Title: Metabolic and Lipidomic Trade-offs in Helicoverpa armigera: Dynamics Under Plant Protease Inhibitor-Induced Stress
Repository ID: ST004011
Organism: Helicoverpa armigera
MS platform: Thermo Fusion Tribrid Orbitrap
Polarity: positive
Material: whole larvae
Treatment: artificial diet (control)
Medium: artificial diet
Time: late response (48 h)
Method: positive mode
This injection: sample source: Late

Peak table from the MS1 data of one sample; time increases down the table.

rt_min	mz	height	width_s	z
12.41	1155.047	4.1e5	6	1
12.41	566.513	3.7e5	15	-
12.41	587.501	2.2e5	9	-
12.41	602.548	1.6e5	18	-
12.41	768.590	1.4e5	13	-
12.41	635.560	8.6e4	9	-
12.41	295.227	8.4e4	22	-
12.45	856.682	7.2e5	11	1
12.45	562.555	4.6e5	13	1
12.45	569.514	4.1e5	9	-
12.45	654.603	4.1e5	13	1
12.45	839.655	1.2e5	7	-
12.48	684.203	9.9e5	11	1
12.48	633.486	9.3e5	13	1
12.48	685.499	5.5e5	15	1
12.48	796.620	5.4e5	18	-
12.48	679.430	2.7e5	11	1
12.48	261.221	2.4e5	13	-
12.51	480.514	6.5e5	11	1
12.51	638.601	4.5e5	7	-
12.51	799.630	3.7e5	20	-
12.51	646.537	1.7e5	14	-
12.51	556.530	1.1e5	16	-
12.51	532.439	8.3e4	18	-
12.51	297.242	7.5e4	11	-
12.54	526.431	1.7e5	36	-
12.54	800.661	1.3e5	9	-
12.54	311.185	1.0e5	11	-
12.54	879.748	8.9e4	7	-
12.57	756.649	9.4e5	11	1
12.57	659.501	8.9e5	16	1
12.57	711.514	4.4e5	21	1
12.57	797.624	3.5e5	20	-
12.57	578.550	3.1e5	18	-
12.57	926.743	2.9e5	23	1
12.57	826.633	2.0e5	13	-
12.57	792.589	1.5e5	29	-
12.60	341.305	4.5e5	12	-
12.60	524.540	3.0e5	9	1
12.60	828.650	2.5e5	18	-
12.60	829.655	2.2e5	20	-
12.60	636.592	1.4e5	14	-
12.60	465.144	7.5e4	14	-
12.63	668.618	3.7e5	12	-
12.63	761.616	2.9e5	24	-
12.63	795.225	2.7e5	18	-
12.63	800.555	2.0e5	23	-
12.63	656.618	1.5e5	11	-
12.66	790.648	1.0e6	16	-
12.66	780.589	9.6e5	16	1
12.66	606.582	5.5e5	11	1
12.66	634.574	4.0e5	12	-
12.66	822.597	3.8e5	36	-
12.66	782.091	3.2e5	18	-
12.66	756.556	2.1e5	14	-
12.66	811.627	1.8e5	16	-
12.66	876.730	1.7e5	48	-
12.66	623.580	1.5e5	16	-
12.69	624.593	8.8e5	12	1
12.69	799.100	4.0e5	14	-
12.69	622.577	2.2e5	18	-
12.69	752.640	1.7e5	16	-
12.69	548.503	1.6e5	21	-
12.72	197.153	8.0e5	18	2
12.72	577.575	6.1e5	9	-
12.72	197.156	4.5e5	20	-
12.72	823.604	4.0e5	18	-
12.72	197.403	3.7e5	20	-
12.72	658.574	2.8e5	14	-
12.72	588.571	2.2e5	11	-
12.72	659.578	2.0e5	12	-
12.72	813.116	1.5e5	14	-
12.72	784.620	1.4e5	12	-
12.75	823.630	1.0e6	14	1
12.75	576.572	8.9e5	12	-
12.75	832.653	8.4e5	18	-
12.75	788.672	6.8e5	20	-
12.75	616.564	6.4e5	14	1
12.75	631.527	4.9e5	11	1
12.75	797.587	3.1e5	18	-
12.75	740.640	2.6e5	18	-
12.75	788.696	2.5e5	14	-
12.75	596.552	2.1e5	16	-
12.75	197.406	2.0e5	20	-
12.75	202.078	2.0e5	23	-
12.75	482.405	2.0e5	34	-
12.75	570.457	1.6e5	81	-
12.78	799.607	1.0e6	16	2
12.78	798.600	3.3e5	14	-
12.78	766.655	2.4e5	14	-
12.78	1193.914	2.4e5	11	-
12.81	826.573	6.8e5	16	1
12.81	788.684	3.8e5	16	-
12.81	772.640	3.6e5	22	-
12.81	868.558	3.6e5	14	1
12.81	633.507	3.2e5	18	1
12.81	630.558	2.9e5	23	-
12.81	810.090	2.8e5	16	-
12.81	918.739	1.9e5	14	-
12.81	744.649	1.9e5	20	-
12.81	826.633	1.5e5	15	-
12.81	614.484	1.0e5	24	-
12.84	794.604	8.1e5	14	1
12.84	762.646	7.9e5	11	-
12.84	833.658	4.2e5	18	1
12.84	796.109	4.0e5	13	2
12.84	946.574	3.3e5	18	-
12.84	354.409	2.9e5	44	-
12.84	1014.561	1.7e5	37	-
12.87	652.587	8.2e5	16	1
12.87	568.530	6.5e5	22	1
12.87	659.523	6.1e5	11	1
12.87	701.547	4.1e5	9	1
12.87	599.501	3.9e5	18	1
12.87	849.608	2.9e5	13	-
12.87	648.590	2.7e5	6	-
12.87	466.498	2.6e5	13	-
12.87	824.106	2.4e5	16	-
12.87	904.601	1.9e5	28	1
12.87	907.700	1.8e5	29	1
12.87	751.766	1.7e5	15	-
12.87	573.486	1.7e5	11	-
12.87	657.543	1.4e5	9	-
12.87	415.357	8.4e4	7	-
12.90	682.634	8.0e5	11	1
12.90	295.263	7.5e5	20	1
12.90	668.655	4.7e5	15	1
12.90	721.595	3.2e5	17	1
12.90	933.716	2.3e5	38	-
12.90	857.683	2.1e5	15	-
12.90	768.629	1.8e5	13	-
12.90	685.537	1.2e5	9	-
12.90	397.383	9.2e4	18	-
12.93	338.341	7.9e5	107	-
12.93	620.598	7.6e5	11	1
12.93	902.745	5.6e5	20	1
12.93	852.729	5.2e5	9	1
12.93	602.587	4.7e5	9	-
12.93	812.617	4.4e5	13	-
12.93	1188.033	3.7e5	13	1
12.93	890.744	2.2e5	15	1
12.93	333.300	2.1e5	110	-
12.93	293.211	1.8e5	98	-
12.93	773.590	8.4e4	11	-
12.93	294.251	8.1e4	11	-
12.96	687.515	8.2e5	15	1
12.96	716.640	6.1e5	13	1
12.96	883.700	4.8e5	24	1
12.96	635.501	4.7e5	13	1
12.96	597.545	4.5e5	11	1
12.96	608.598	3.7e5	9	1
12.96	884.677	2.3e5	9	1
12.96	692.583	1.5e5	7	-
12.96	311.185	1.4e5	47	-
12.96	314.277	9.8e4	11	-
12.96	590.587	8.8e4	7	-
12.99	605.550	8.3e5	13	1
12.99	341.305	6.1e5	13	1
12.99	661.517	3.3e5	15	1
12.99	384.347	2.7e5	89	-
12.99	755.502	1.8e5	17	1
12.99	925.689	1.1e5	15	-
13.02	784.683	5.5e5	9	1
13.02	623.561	4.8e5	11	1
13.02	782.604	2.6e5	19	-
13.02	713.531	2.5e5	23	1
13.02	698.255	2.4e5	11	1
13.02	508.545	2.4e5	11	-
13.02	642.568	1.7e5	17	-
13.02	754.655	9.2e4	9	-
13.02	277.216	6.7e4	9	-
13.05	668.583	2.7e5	13	1
13.05	832.703	2.1e5	36	1
13.05	706.598	1.4e5	21	1
13.05	806.604	1.3e5	9	-
13.05	877.729	1.3e5	17	-
13.05	297.279	1.2e5	9	-
13.05	673.577	1.0e5	7	-
13.05	631.566	8.5e4	9	-
13.08	596.561	8.1e5	21	1
13.08	694.598	7.1e5	11	1
13.08	671.559	6.7e5	19	1
13.08	610.613	6.4e5	13	1
13.08	726.640	2.8e5	17	1
13.08	866.745	2.5e5	13	1
13.08	692.619	2.0e5	19	1
13.08	838.619	1.8e5	29	-
13.08	553.519	1.8e5	9	1
13.08	552.572	1.6e5	11	-
13.08	692.655	1.3e5	11	-
13.11	892.760	4.8e5	17	1
13.11	720.614	3.2e5	9	-
13.11	684.650	2.3e5	15	1
13.11	570.546	1.7e5	19	-
13.11	652.624	1.3e5	7	-
13.11	919.778	1.3e5	34	-
13.11	353.232	1.0e5	71	-
13.11	699.554	1.0e5	9	-
13.14	662.606	5.6e5	13	1
13.14	661.538	4.9e5	15	1
